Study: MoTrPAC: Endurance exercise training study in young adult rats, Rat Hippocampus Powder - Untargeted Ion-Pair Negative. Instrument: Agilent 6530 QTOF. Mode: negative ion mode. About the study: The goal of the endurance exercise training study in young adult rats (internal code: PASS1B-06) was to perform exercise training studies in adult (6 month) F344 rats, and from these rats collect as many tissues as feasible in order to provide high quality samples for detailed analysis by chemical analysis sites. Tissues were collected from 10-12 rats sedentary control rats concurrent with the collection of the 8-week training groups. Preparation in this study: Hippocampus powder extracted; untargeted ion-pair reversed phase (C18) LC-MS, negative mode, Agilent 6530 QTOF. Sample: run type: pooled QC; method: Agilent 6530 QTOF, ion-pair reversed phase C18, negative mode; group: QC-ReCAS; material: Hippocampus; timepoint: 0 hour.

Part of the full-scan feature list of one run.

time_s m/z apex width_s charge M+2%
595 853.051 5.9e3 6 1 -
595 572.080 3.7e3 7 - -
596 426.022 7.3e3 9 1 -
596 875.033 5.6e3 7 1 -
596 897.016 3.2e3 6 1 -
596 510.999 3.0e3 8 - -
605 662.158 6.6e3 8 1 -
628 955.971 4.1e3 4 - -
629 982.991 1.2e5 4 1 4
629 980.016 6.6e4 4 1 5
633 691.276 7.8e4 5 1 13
633 713.258 2.9e4 6 1 17
633 1081.380 2.0e4 6 1 28
633 795.260 1.6e4 6 1 -
633 798.236 1.0e4 7 1 21
633 408.130 7.2e3 6 1 -
633 1166.360 6.2e3 6 1 29
633 509.141 4.8e3 11 1 -
633 877.263 4.6e3 6 1 -
633 345.134 4.5e3 7 1 -
633 445.060 3.9e3 7 1 -
633 1163.382 3.2e3 6 1 31
633 1059.398 3.0e3 6 1 35
634 430.112 7.8e3 8 1 -
634 427.138 6.7e3 7 1 -
634 883.213 4.8e3 7 1 -
634 515.089 3.7e3 8 1 -
634 968.191 3.6e3 5 1 22
634 600.067 3.6e3 7 1 -
634 1053.169 3.0e3 6 1 24
634 61.990 2.5e3 5 - -
635 146.966 1.1e4 19 - -
635 685.045 3.2e3 8 - -
638 579.028 4.1e3 7 1 -
644 784.151 5.6e3 6 1 13
644 806.132 3.1e3 8 1 -
672 130.944 5.3e3 24 - -
677 326.193 4.5e3 17 - -
681 124.984 3.6e3 15 - -
701 212.979 3.7e3 8 - -
705 201.023 5.0e3 6 1 -
713 402.298 5.0e3 9 1 -
714 399.323 4.5e3 10 1 -
715 61.989 2.5e4 29 - -
719 124.984 2.8e3 34 - -
756 326.193 2.8e3 25 - -
808 473.218 1.0e4 7 1 9
808 59.015 4.7e3 9 - -
808 558.329 4.6e3 6 1 -
808 555.353 2.5e3 6 - -
818 448.174 3.1e3 6 - -
820 401.898 2.8e3 53 - -
824 537.343 4.0e3 8 1 -
825 515.314 4.5e3 6 1 38
825 838.543 3.5e3 10 1 27
825 757.526 3.0e3 6 - -
826 542.333 2.5e5 7 1 7
826 539.359 2.1e5 7 1 8
826 61.989 8.5e4 8 - -
826 1019.703 1.4e4 6 1 23
826 621.361 4.8e3 6 1 -
827 141.017 3.9e3 7 - -
827 525.342 2.7e3 7 - -
833 407.279 3.8e3 7 1 -
833 367.212 2.7e3 6 - -
840 826.786 3.5e3 76 - -
845 911.762 3.9e3 48 - -
847 741.808 3.1e3 77 - -
850 124.984 4.0e3 23 - -
851 656.831 2.6e3 58 - -
852 1166.694 3.9e3 45 - -
854 470.261 1.0e4 37 - -
855 1081.716 4.3e3 42 - -
857 996.739 4.1e3 40 - -
857 467.286 3.1e3 30 - -
858 470.246 1.1e4 8 - -
858 979.987 7.2e3 8 - -
858 1166.657 3.4e3 8 - -
858 741.784 3.1e3 8 - -
860 983.973 2.7e3 8 - -
861 146.962 7.4e3 8 - -
862 471.263 3.2e3 33 - -
863 529.352 3.8e3 8 - -
865 297.153 2.2e4 11 1 6
865 382.131 4.9e3 8 1 -
866 561.357 1.2e4 11 1 13
866 637.063 5.6e3 12 - -
866 552.085 4.4e3 12 1 -
866 807.019 3.9e3 12 1 -
866 891.998 3.5e3 10 1 29
866 976.979 3.2e3 11 - -
867 722.040 5.1e3 9 - -
867 467.108 3.9e3 9 1 -
867 484.276 3.7e3 25 - -
867 1061.952 3.1e3 9 - -
867 1146.927 2.7e3 13 1 -
873 982.988 7.4e4 4 1 5
873 980.014 5.2e4 4 1 -
873 1040.036 3.8e3 7 - -
875 572.311 3.7e3 34 - -
